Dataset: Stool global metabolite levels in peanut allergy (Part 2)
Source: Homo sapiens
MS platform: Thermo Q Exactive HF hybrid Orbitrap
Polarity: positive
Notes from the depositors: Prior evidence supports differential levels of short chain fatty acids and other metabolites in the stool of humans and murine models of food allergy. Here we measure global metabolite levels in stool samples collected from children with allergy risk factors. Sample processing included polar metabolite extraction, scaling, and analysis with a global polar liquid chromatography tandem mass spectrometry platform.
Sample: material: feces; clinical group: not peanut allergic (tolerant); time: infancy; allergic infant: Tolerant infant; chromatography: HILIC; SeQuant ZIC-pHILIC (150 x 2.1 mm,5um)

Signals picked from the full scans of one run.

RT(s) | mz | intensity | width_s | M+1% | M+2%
532 | 174.0389 | 1.4e5 | 13 | - | -
532 | 247.1298 | 1.2e5 | 7 | 53 | -
532 | 159.0772 | 1.0e5 | 7 | - | -
532 | 194.0849 | 1.0e5 | 10 | - | -
532 | 631.8047 | 9.9e4 | 11 | - | -
534 | 277.0880 | 1.7e5 | 24 | - | -
534 | 215.1388 | 1.6e5 | 19 | - | -
534 | 217.0692 | 1.5e5 | 10 | - | -
534 | 203.1400 | 1.4e5 | 15 | - | -
534 | 214.0820 | 1.4e5 | 16 | - | -
534 | 247.1312 | 1.4e5 | 17 | 46 | -
535 | 245.1617 | 5.9e5 | 18 | 12 | -
535 | 225.0877 | 5.3e5 | 13 | 14 | -
535 | 86.0607 | 4.7e5 | 14 | - | -
535 | 180.0691 | 4.2e5 | 14 | - | -
535 | 186.0768 | 4.0e5 | 10 | - | -
535 | 160.0602 | 2.2e5 | 21 | - | -
535 | 126.0551 | 1.0e5 | 16 | - | -
536 | 245.1598 | 5.9e5 | 20 | 12 | -
536 | 225.0860 | 3.5e5 | 15 | 22 | -
536 | 184.0721 | 2.3e5 | 13 | - | -
536 | 277.0908 | 2.3e5 | 18 | - | -
536 | 200.1026 | 2.0e5 | 24 | - | -
536 | 276.1536 | 1.0e5 | 11 | - | -
536 | 247.1337 | 1.0e5 | 14 | - | -
538 | 288.2012 | 2.3e5 | 21 | - | -
538 | 208.1171 | 2.1e5 | 13 | - | -
538 | 239.0530 | 2.0e5 | 13 | - | -
538 | 227.1148 | 1.3e5 | 13 | - | -
538 | 368.7531 | 1.2e5 | 27 | - | -
538 | 162.1129 | 1.1e5 | 10 | - | -
538 | 190.0831 | 1.0e5 | 6 | - | -
538 | 171.0899 | 9.9e4 | 16 | - | -
539 | 169.0975 | 3.9e5 | 22 | - | -
539 | 200.1037 | 3.3e5 | 13 | - | -
539 | 152.1286 | 2.5e5 | 21 | - | -
539 | 214.0831 | 2.1e5 | 8 | - | -
539 | 312.1577 | 1.9e5 | 22 | 39 | -
539 | 216.0862 | 1.8e5 | 24 | - | -
539 | 222.0441 | 1.6e5 | 19 | - | -
539 | 198.0882 | 1.5e5 | 12 | - | -
539 | 192.0747 | 1.4e5 | 12 | - | -
539 | 273.1458 | 1.3e5 | 21 | - | -
539 | 166.1443 | 1.2e5 | 22 | - | -
539 | 198.0771 | 1.0e5 | 16 | - | -
541 | 150.0589 | 2.2e5 | 15 | - | -
541 | 148.0971 | 2.1e5 | 11 | - | -
541 | 260.1142 | 2.0e5 | 21 | - | -
541 | 216.0877 | 2.0e5 | 15 | - | -
541 | 227.1125 | 1.5e5 | 12 | - | -
541 | 171.1497 | 1.4e5 | 19 | - | -
541 | 203.0520 | 1.3e5 | 42 | - | -
541 | 351.1742 | 1.3e5 | 16 | - | -
541 | 180.0448 | 1.1e5 | 21 | - | -
542 | 124.0875 | 4.4e5 | 16 | - | -
542 | 118.1096 | 3.9e5 | 6 | - | -
542 | 208.1188 | 2.9e5 | 16 | - | -
542 | 234.1348 | 1.9e5 | 19 | - | -
542 | 351.1782 | 1.7e5 | 12 | - | -
542 | 239.0507 | 1.6e5 | 16 | - | -
542 | 202.1082 | 1.3e5 | 21 | - | -
543 | 118.0632 | 5.8e5 | 10 | - | -
543 | 312.1542 | 2.9e5 | 17 | 26 | -
543 | 260.1114 | 2.1e5 | 21 | - | -
543 | 131.0840 | 1.6e5 | 14 | - | -
543 | 222.0420 | 1.6e5 | 18 | - | -
543 | 226.1176 | 1.5e5 | 20 | - | -
543 | 225.1204 | 1.4e5 | 9 | - | -
543 | 234.1323 | 1.3e5 | 34 | - | -
543 | 170.0522 | 1.2e5 | 16 | - | -
543 | 126.0555 | 9.8e4 | 16 | - | -
545 | 144.1023 | 3.0e5 | 13 | - | -
545 | 279.1253 | 2.6e5 | 14 | - | -
545 | 169.0976 | 2.5e5 | 6 | - | -
545 | 187.1078 | 2.3e5 | 14 | - | -
545 | 288.2045 | 2.2e5 | 14 | - | -
545 | 123.0972 | 2.1e5 | 15 | - | -
545 | 157.0612 | 2.1e5 | 10 | - | -
545 | 356.7106 | 1.9e5 | 18 | - | -
545 | 159.1130 | 1.4e5 | 8 | - | -
545 | 260.1956 | 1.4e5 | 31 | - | -
545 | 226.1195 | 1.3e5 | 22 | - | -
545 | 132.1301 | 1.1e5 | 5 | - | -
545 | 160.0613 | 1.1e5 | 9 | - | -
546 | 171.1131 | 3.3e5 | 33 | - | -
546 | 119.0838 | 1.7e5 | 15 | - | -
546 | 339.1743 | 1.6e5 | 18 | - | -
546 | 219.1180 | 1.1e5 | 6 | - | -
546 | 166.0728 | 1.0e5 | 12 | - | -
546 | 180.1601 | 9.9e4 | 18 | - | -
546 | 205.0819 | 9.9e4 | 24 | - | -
546 | 318.1677 | 9.7e4 | 30 | - | -
547 | 130.0600 | 4.7e5 | 5 | - | -
547 | 356.7067 | 2.4e5 | 18 | - | -
547 | 198.1964 | 1.6e5 | 33 | - | -
547 | 188.1215 | 1.4e5 | 7 | - | -
547 | 339.1782 | 1.4e5 | 16 | - | -
547 | 273.1433 | 1.2e5 | 32 | - | -
547 | 118.3923 | 1.1e5 | 15 | - | -
547 | 117.7822 | 1.1e5 | 10 | - | -
